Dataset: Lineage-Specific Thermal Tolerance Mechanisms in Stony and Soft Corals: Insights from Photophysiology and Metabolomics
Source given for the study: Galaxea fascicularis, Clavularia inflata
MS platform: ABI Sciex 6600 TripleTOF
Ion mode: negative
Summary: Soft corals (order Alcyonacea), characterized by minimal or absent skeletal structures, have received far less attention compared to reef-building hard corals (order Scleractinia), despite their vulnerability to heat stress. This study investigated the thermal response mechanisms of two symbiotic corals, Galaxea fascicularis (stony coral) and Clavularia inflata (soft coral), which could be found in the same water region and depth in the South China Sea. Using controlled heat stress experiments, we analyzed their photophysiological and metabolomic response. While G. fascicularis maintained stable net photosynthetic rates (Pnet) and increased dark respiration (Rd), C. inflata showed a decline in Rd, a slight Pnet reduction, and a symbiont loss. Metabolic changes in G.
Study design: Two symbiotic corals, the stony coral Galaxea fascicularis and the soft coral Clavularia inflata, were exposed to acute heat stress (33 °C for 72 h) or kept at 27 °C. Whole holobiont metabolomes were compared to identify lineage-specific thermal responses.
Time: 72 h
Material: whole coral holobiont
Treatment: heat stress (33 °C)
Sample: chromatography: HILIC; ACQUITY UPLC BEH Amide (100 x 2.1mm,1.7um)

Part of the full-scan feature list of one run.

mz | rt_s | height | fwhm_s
712.858 | 22 | 7.4e6 | 4
302.065 | 22 | 6.5e6 | 3
441.005 | 22 | 6.1e6 | 3
439.008 | 22 | 5.1e6 | 3
507.167 | 22 | 4.7e6 | 2
276.979 | 22 | 4.0e6 | 3
248.973 | 22 | 3.9e6 | 3
148.953 | 22 | 3.0e6 | 3
461.273 | 22 | 2.7e6 | 3
676.882 | 22 | 2.4e6 | 3
708.866 | 22 | 2.2e6 | 4
276.482 | 22 | 2.0e6 | 3
487.206 | 22 | 1.9e6 | 3
469.018 | 23 | 6.9e6 | 3
326.883 | 23 | 4.6e6 | 2
271.068 | 23 | 4.2e6 | 3
278.897 | 23 | 3.8e6 | 3
470.039 | 23 | 3.6e6 | 2
284.086 | 23 | 3.3e6 | 3
248.109 | 23 | 3.1e6 | 3
461.190 | 23 | 2.9e6 | 3
285.084 | 23 | 2.2e6 | 3
198.940 | 23 | 2.0e6 | 3
121.029 | 23 | 5.7e6 | 3
96.960 | 23 | 2.6e6 | 5
321.211 | 24 | 9.5e6 | 2
471.209 | 24 | 7.8e6 | 3
319.158 | 24 | 6.9e6 | 2
299.179 | 24 | 6.5e6 | 3
253.089 | 24 | 5.6e6 | 3
203.012 | 24 | 4.7e6 | 3
306.187 | 24 | 4.6e6 | 3
573.419 | 24 | 2.9e6 | 4
271.003 | 24 | 2.6e6 | 3
271.138 | 24 | 9.6e6 | 3
561.420 | 24 | 9.5e6 | 3
381.232 | 24 | 8.1e6 | 2
367.195 | 24 | 7.1e6 | 3
140.035 | 25 | 8.9e6 | 3
473.283 | 25 | 8.0e6 | 3
591.301 | 25 | 7.9e6 | 3
280.913 | 25 | 5.7e6 | 3
263.023 | 25 | 5.0e6 | 3
521.295 | 25 | 4.8e6 | 5
184.062 | 25 | 3.4e6 | 3
589.415 | 25 | 3.3e6 | 3
291.018 | 25 | 2.6e6 | 3
258.008 | 25 | 2.5e6 | 5
126.020 | 25 | 1.9e6 | 6
226.830 | 26 | 7.1e6 | 3
288.778 | 26 | 6.6e6 | 2
328.898 | 26 | 6.4e6 | 4
215.002 | 26 | 5.0e6 | 5
275.104 | 26 | 4.1e6 | 3
222.884 | 26 | 3.4e6 | 4
276.140 | 26 | 3.3e6 | 5
123.009 | 26 | 3.2e6 | 3
79.957 | 26 | 2.6e6 | 6
196.843 | 26 | 9.4e6 | 5
275.023 | 26 | 8.2e6 | 3
183.012 | 26 | 4.8e6 | 3
166.051 | 26 | 4.7e6 | 5
509.294 | 26 | 4.3e6 | 6
603.430 | 26 | 3.9e6 | 5
256.125 | 26 | 2.5e6 | 3
253.810 | 26 | 2.4e6 | 3
373.140 | 26 | 2.3e6 | 3
220.062 | 27 | 8.1e6 | 3
523.310 | 27 | 7.2e6 | 4
278.848 | 27 | 6.1e6 | 3
198.840 | 27 | 5.5e6 | 5
564.227 | 27 | 5.0e6 | 3
506.222 | 27 | 4.5e6 | 3
274.987 | 27 | 4.3e6 | 5
547.404 | 27 | 3.5e6 | 7
337.184 | 27 | 3.4e6 | 3
261.088 | 27 | 3.2e6 | 4
408.185 | 27 | 3.0e6 | 3
441.253 | 27 | 2.4e6 | 3
413.136 | 27 | 2.4e6 | 5
315.137 | 27 | 2.3e6 | 3
497.294 | 27 | 1.7e6 | 3
276.088 | 28 | 9.0e6 | 3
277.112 | 28 | 5.8e6 | 4
233.057 | 28 | 5.7e6 | 3
495.315 | 28 | 5.4e6 | 4
424.180 | 28 | 5.1e6 | 3
323.169 | 28 | 4.7e6 | 3
91.055 | 28 | 4.5e6 | 4
419.889 | 28 | 4.0e6 | 3
121.004 | 28 | 3.5e6 | 21
374.886 | 28 | 3.1e6 | 3
134.025 | 28 | 3.1e6 | 6
177.067 | 28 | 2.3e6 | 3
212.006 | 28 | 1.5e6 | 3
610.451 | 28 | 6.5e6 | 2
221.085 | 28 | 6.0e6 | 3
112.986 | 28 | 5.1e6 | 3
210.041 | 28 | 4.4e6 | 4
309.153 | 28 | 4.2e6 | 3
